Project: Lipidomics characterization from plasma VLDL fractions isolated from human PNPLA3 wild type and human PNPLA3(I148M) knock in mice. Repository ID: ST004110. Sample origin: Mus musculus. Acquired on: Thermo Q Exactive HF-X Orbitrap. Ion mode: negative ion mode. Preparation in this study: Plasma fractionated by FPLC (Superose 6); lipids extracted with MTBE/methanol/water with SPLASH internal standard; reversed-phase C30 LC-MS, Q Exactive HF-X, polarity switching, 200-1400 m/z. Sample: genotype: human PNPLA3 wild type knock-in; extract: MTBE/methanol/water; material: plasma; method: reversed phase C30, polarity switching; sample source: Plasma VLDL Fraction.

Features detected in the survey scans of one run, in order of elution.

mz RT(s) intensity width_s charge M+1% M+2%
604.8516 32 7.3e4 51 - - -
346.9971 32 5.9e4 19 - - -
248.9408 34 1.7e5 14 - - -
620.8645 35 8.2e4 43 - - -
248.9536 36 2.5e5 15 - - -
272.8989 36 6.9e4 24 - - -
248.7300 36 5.8e4 30 - - -
500.9065 38 6.2e4 29 - - -
249.0060 41 1.7e5 9 - - -
343.0874 44 9.9e4 22 - - -
343.9953 44 5.3e4 11 - - -
378.9325 45 8.3e4 30 - - -
248.8277 45 6.3e4 17 - - -
446.9064 46 7.9e4 21 - - -
249.9639 47 5.2e4 6 - - -
570.8904 48 1.1e5 19 - - -
588.9000 48 6.8e4 43 - - -
538.9265 48 6.3e4 52 - - -
244.0552 48 5.2e4 14 - - -
212.8818 49 2.0e5 4 - - -
248.9396 49 1.8e5 13 - - -
311.1692 49 1.7e5 4 - - -
227.0283 49 1.5e5 4 - - -
275.1001 49 1.5e5 4 - - -
562.8743 49 1.4e5 30 - - -
325.1848 49 1.3e5 4 - - -
247.1055 49 1.1e5 4 - - -
424.8885 49 1.0e5 7 - - -
329.1084 49 1.0e5 43 - - -
392.8200 49 9.1e4 6 - - -
200.9190 49 8.6e4 5 - - -
304.9145 49 8.0e4 41 - - -
312.9195 49 7.2e4 19 - - -
312.0430 49 6.9e4 51 - - -
248.7296 49 6.2e4 9 - - -
281.0837 49 6.2e4 51 - - -
568.8932 49 5.4e4 17 - - -
314.9092 49 1.7e5 33 - - -
212.9789 49 5.2e4 24 - - -
378.9188 50 1.1e5 20 - - -
384.9359 50 7.7e4 51 - - -
204.9565 50 5.1e4 12 - - -
238.0080 51 1.1e5 52 - - -
514.8938 51 5.4e4 36 - - -
262.9895 53 5.7e4 50 - - -
222.8977 54 5.2e4 48 - - -
337.9063 55 1.9e5 36 - - -
339.9045 56 7.0e4 47 - - -
409.1080 58 8.2e4 7 - - -
249.0023 59 2.0e5 20 - - -
224.8349 59 1.4e5 19 - - -
213.8728 59 7.9e4 5 - - -
229.9202 59 2.3e5 5 - - -
248.9494 59 1.5e5 43 - - -
231.9173 59 1.2e5 7 - - -
250.1590 59 5.9e4 22 - - -
250.9805 59 5.0e4 8 - - -
212.9520 60 2.4e5 5 - - -
306.9194 60 1.9e5 8 - - -
316.9606 60 1.7e5 8 - - -
225.8971 60 1.6e5 5 - - -
268.8010 60 1.5e5 4 - - -
230.8998 60 1.4e5 3 - - -
296.8905 60 1.3e5 8 - - -
240.9284 60 1.3e5 5 - - -
278.8298 60 1.2e5 3 - - -
224.8329 60 1.1e5 10 - - -
288.8589 60 1.0e5 3 - - -
228.9025 60 1.0e5 4 - - -
212.9105 60 9.3e4 5 - - -
298.8876 60 9.2e4 9 - - -
375.0056 60 7.7e4 3 - - -
303.9139 60 5.7e4 9 - - -
343.9953 60 5.5e4 24 - - -
248.9537 61 2.3e5 29 - - -
316.9486 61 2.0e5 10 - - -
218.9652 61 7.7e4 6 - - -
286.8621 61 7.4e4 5 - - -
550.8800 61 7.2e4 26 - - -
259.9360 62 7.6e4 12 - - -
241.9946 62 6.1e4 11 - - -
222.8781 63 5.3e4 8 - - -
364.8778 64 9.2e4 9 - - -
568.8399 64 7.7e4 6 - - -
432.8656 64 6.9e4 10 - - -
608.7385 64 6.1e4 6 - - -
492.8215 64 5.4e4 6 - - -
618.7677 64 5.1e4 6 - - -
560.8094 64 5.0e4 5 - - -
490.8250 64 5.0e4 5 - - -
244.9082 65 2.2e5 14 - - -
241.1444 65 1.4e5 14 - - -
442.8945 65 7.4e4 10 - - -
500.8533 65 7.2e4 11 - - -
578.8701 65 6.3e4 11 - - -
298.1298 65 6.0e4 10 - - -
636.8294 65 4.9e4 5 - - -
246.9058 66 2.0e5 13 - - -
374.9070 66 7.9e4 14 - - -
452.9232 66 6.1e4 20 - - -
219.8914 67 2.5e5 5 - - -
221.8888 67 2.1e5 7 - - -
510.8833 67 1.4e5 13 - - -
462.9074 67 7.8e4 12 - - -
546.8429 67 7.4e4 9 - - -
369.9473 67 7.1e4 9 - - -
512.8806 67 6.0e4 12 - - -
259.0974 67 5.6e4 7 - - -
362.8760 67 5.3e4 5 - - -
359.9187 68 2.0e5 9 - - -
494.8716 68 1.6e5 11 - - -
496.8687 68 1.2e5 15 - - -
528.8327 68 9.6e4 13 - - -
530.8297 68 8.4e4 19 - - -
542.8500 68 8.4e4 15 - - -
351.1243 68 7.3e4 10 - - -
608.8463 68 6.2e4 11 - - -
273.8278 69 1.9e5 5 - - -
492.8747 69 1.1e5 17 - - -
458.9134 69 9.2e4 19 - - -
498.8659 69 6.8e4 11 - - -
363.9125 69 6.7e4 8 - - -
284.1140 69 6.7e4 11 - - -
224.8034 69 6.4e4 106 - - -
532.8267 69 5.6e4 10 - - -
257.0827 69 5.1e4 7 - - -
508.8883 69 1.2e5 14 - - -
460.9106 69 1.1e5 13 - - -
526.8355 69 6.6e4 13 - - -
458.8954 69 5.6e4 14 - - -
544.8457 70 7.4e4 14 - - -
490.8780 70 5.3e4 11 - - -
335.1290 70 5.2e4 11 - - -
474.9265 70 4.9e4 14 - - -
447.1350 71 2.3e5 9 1 24 -
239.0925 71 1.3e5 9 - - -
409.1086 71 6.0e4 7 - - -
419.1117 71 5.0e4 9 - - -
242.1764 72 2.5e5 11 1 16 -
411.1607 72 2.4e5 13 1 27 -
211.0972 72 1.6e5 11 - - -
361.9156 72 1.5e5 10 - - -
238.0723 72 7.6e4 9 - - -
251.0916 72 6.6e4 18 - - -
255.0663 72 6.1e4 9 - - -
229.0872 72 5.5e4 8 - - -
249.9638 72 5.3e4 6 - - -
517.2023 73 9.7e4 18 - - -
574.8846 73 9.2e4 14 - - -
269.1401 73 7.3e4 9 - - -
237.0757 73 5.6e4 18 - - -
333.1137 74 8.5e4 14 - - -
261.1346 74 6.1e4 9 - - -
552.9425 76 5.6e4 24 - - -
253.1447 77 1.6e5 12 - - -
213.0555 77 1.6e5 11 - - -
295.1554 77 9.3e4 14 - - -
248.9368 77 8.2e4 9 - - -
538.9730 78 1.3e5 9 - - -
226.8007 78 5.2e4 32 - - -
250.9810 78 2.0e5 4 - - -
201.1129 78 1.3e5 11 - - -
224.8340 78 9.3e4 7 - - -
227.0281 78 9.2e4 14 - - -
275.0997 78 8.9e4 21 - - -
247.1054 78 8.4e4 20 - - -
221.8005 78 7.7e4 53 - - -
323.9416 78 7.2e4 11 - - -
324.9686 78 6.5e4 7 - - -
229.1442 78 5.7e4 8 - - -
448.0423 79 2.4e5 9 - - -
209.1543 79 1.2e5 10 - - -
322.9709 79 6.4e4 8 - - -
297.9852 79 5.3e4 12 - - -
250.1590 81 5.1e4 23 - - -
309.1712 83 2.2e5 9 - - -
333.0771 83 1.2e5 7 - - -
224.8291 83 8.2e4 8 - - -
229.8743 83 5.3e4 5 - - -
249.9639 83 4.9e4 11 - - -
222.8976 84 7.7e4 14 - - -
212.9790 84 5.3e4 15 - - -
239.1291 85 2.4e5 9 1 14 -
221.1544 85 8.7e4 8 - - -
331.9730 85 6.1e4 9 - - -
236.1056 86 9.9e4 13 - - -
215.0511 86 8.5e4 9 - - -
523.1016 88 2.0e5 7 1 31 -
317.0823 88 1.1e5 8 - - -
235.1701 88 6.6e4 8 - - -
249.0062 88 2.0e5 11 - - -
356.0756 88 1.3e5 8 - - -
224.8316 88 8.5e4 19 - - -
249.1191 89 5.6e4 17 - - -
248.9448 90 1.9e5 32 - - -
282.0983 90 6.7e4 9 - - -
343.9950 90 4.9e4 17 - - -
550.9448 91 4.9e4 14 - - -
248.9369 92 9.7e4 13 - - -
248.8307 93 6.1e4 19 - - -
